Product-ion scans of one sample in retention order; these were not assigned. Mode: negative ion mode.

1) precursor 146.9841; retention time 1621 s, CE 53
61.988  1000; 70.878  47; 89.025  54; 134.170  46

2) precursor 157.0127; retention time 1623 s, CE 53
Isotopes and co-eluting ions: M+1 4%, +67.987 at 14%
50.119  198; 62.978  222; 68.522  277; 73.343  229; 89.025  1000; 91.777  219

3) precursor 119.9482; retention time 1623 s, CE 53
61.988  1000; 64.711  145; 73.699  144; 74.856  161; 80.862  158; 93.787  162; 104.472  164; 117.574  164

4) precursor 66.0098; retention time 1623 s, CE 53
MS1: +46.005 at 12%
56.277  70; 59.218  58; 63.557  65; 66.010  1000

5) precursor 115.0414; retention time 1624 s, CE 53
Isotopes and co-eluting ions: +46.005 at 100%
57.230  631; 62.400  679; 73.839  757; 110.356  1000

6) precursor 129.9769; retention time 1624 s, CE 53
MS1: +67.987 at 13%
56.278  749; 56.840  750; 57.380  875; 60.878  1000; 61.564  949; 74.885  887; 112.291  972

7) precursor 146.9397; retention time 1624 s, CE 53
61.988  1000; 68.851  41; 89.025  62; 113.478  50

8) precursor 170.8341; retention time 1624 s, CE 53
54.143  646; 55.129  786; 56.300  654; 58.660  694; 62.135  870; 68.560  790; 69.327  785; 72.172  810; 92.837  892; 93.057  823; 119.270  917; 146.970  1000

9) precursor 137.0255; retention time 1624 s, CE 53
50.293  291; 54.715  264; 55.936  249; 61.818  282; 63.592  279; 93.036  1000

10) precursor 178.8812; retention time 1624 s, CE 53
57.976  1000; 62.089  402; 101.990  423; 103.064  455

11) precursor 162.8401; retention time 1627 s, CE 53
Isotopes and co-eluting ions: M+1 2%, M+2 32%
51.212  66; 55.856  50; 56.134  50; 68.934  58; 70.861  63; 71.602  67; 87.410  67; 115.798  65; 143.195  72; 162.840  1000

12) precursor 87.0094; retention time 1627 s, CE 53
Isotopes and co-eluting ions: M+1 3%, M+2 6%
57.442  438; 80.780  421; 81.084  440; 82.231  401; 87.010  1000

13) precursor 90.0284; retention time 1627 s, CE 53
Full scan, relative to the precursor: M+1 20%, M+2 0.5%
52.725  56; 55.115  58; 57.973  59; 60.121  56; 61.170  64; 61.635  59; 79.017  56; 90.028  1000

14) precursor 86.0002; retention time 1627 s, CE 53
57.919  202; 67.619  202; 74.027  245; 75.837  201; 80.153  200; 86.000  1000

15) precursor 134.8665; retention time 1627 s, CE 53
51.752  112; 69.778  124; 73.373  132; 88.653  156; 102.815  137; 106.892  142; 134.867  1000

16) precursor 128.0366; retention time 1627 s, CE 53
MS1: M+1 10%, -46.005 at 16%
73.897  485; 79.894  478; 79.900  450; 91.975  622; 128.037  1000

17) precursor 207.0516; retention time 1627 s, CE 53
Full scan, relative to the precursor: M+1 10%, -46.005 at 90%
55.941  798; 85.928  1000; 99.035  863; 186.052  902

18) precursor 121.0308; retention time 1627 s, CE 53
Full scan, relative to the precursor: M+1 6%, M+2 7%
60.090  390; 109.035  415; 109.853  414; 121.031  1000

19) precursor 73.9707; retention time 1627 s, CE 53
55.591  1000; 64.793  883; 67.219  965

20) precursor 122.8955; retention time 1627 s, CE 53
55.401  769; 55.640  718; 57.205  872; 68.880  890; 70.092  946; 75.455  939; 105.096  1000

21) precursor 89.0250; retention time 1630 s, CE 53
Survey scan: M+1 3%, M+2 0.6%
70.895  5; 71.014  29; 87.009  20; 89.025  1000

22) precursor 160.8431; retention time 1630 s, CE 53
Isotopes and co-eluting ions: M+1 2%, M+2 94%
55.071  34; 92.110  36; 124.951  40; 136.855  44; 160.843  1000

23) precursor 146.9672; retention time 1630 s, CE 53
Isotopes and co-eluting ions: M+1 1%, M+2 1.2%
61.988  1000; 89.025  67

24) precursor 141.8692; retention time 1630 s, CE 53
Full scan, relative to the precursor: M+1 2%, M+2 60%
50.224  725; 50.276  656; 53.194  795; 60.311  677; 64.060  771; 99.410  902; 141.869  1000

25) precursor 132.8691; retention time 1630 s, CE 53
54.031  152; 57.603  126; 103.310  142; 120.461  131; 123.474  169; 132.869  1000

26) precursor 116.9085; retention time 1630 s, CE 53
70.979  214; 73.030  432; 99.927  1000; 107.107  261

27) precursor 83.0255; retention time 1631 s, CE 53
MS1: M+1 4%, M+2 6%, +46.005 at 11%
50.741  224; 51.695  267; 53.800  236; 64.730  257; 83.026  1000

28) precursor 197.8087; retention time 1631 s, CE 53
61.988  988; 73.952  622; 86.029  581; 162.840  1000; 184.863  670

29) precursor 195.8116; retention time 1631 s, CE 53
88.109  534; 119.088  395; 143.009  402; 160.843  1000

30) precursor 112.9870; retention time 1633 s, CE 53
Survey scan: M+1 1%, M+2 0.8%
59.601  253; 68.996  1000; 72.690  213; 78.826  213; 78.995  231; 91.261  239

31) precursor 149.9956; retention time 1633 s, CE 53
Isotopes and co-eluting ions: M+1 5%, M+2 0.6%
52.240  399; 54.885  425; 57.493  397; 71.762  511; 77.779  436; 84.324  441; 90.488  445; 99.099  452; 106.006  819; 149.996  1000

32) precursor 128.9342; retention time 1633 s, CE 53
52.560  692; 53.149  890; 53.553  997; 61.625  752; 65.047  934; 67.364  831; 67.461  847; 84.944  1000

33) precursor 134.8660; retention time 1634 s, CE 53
71.719  134; 74.962  143; 110.461  137; 134.867  1000

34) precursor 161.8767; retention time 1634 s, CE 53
84.607  468; 119.726  491; 143.867  1000; 161.877  973

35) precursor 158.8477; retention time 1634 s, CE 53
59.786  502; 60.647  605; 66.922  474; 67.659  495; 82.104  459; 84.392  492; 93.512  548; 121.417  524; 130.628  644; 158.847  1000

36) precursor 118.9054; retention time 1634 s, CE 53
55.771  730; 56.313  747; 63.102  803; 82.097  1000; 82.236  951; 102.547  964

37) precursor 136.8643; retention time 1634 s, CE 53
58.981  311; 91.975  424; 93.035  1000; 136.863  763

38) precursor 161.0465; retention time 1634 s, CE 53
51.044  980; 62.935  777; 123.852  1000; 156.126  926

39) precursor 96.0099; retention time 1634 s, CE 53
50.003  520; 63.477  575; 66.003  530; 68.014  1000; 73.721  554; 74.836  669; 80.282  626; 82.277  550

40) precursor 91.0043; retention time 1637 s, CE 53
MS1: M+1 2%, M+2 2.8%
51.531  957; 55.555  968; 67.443  997; 85.201  1000

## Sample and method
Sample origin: Rattus norvegicus
Mass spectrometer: Thermo Q Exactive Orbitrap
Treatment: vehicle (saline)
Time: 3 weeks treatment
Material: serum
Health: control (group housed)
Sample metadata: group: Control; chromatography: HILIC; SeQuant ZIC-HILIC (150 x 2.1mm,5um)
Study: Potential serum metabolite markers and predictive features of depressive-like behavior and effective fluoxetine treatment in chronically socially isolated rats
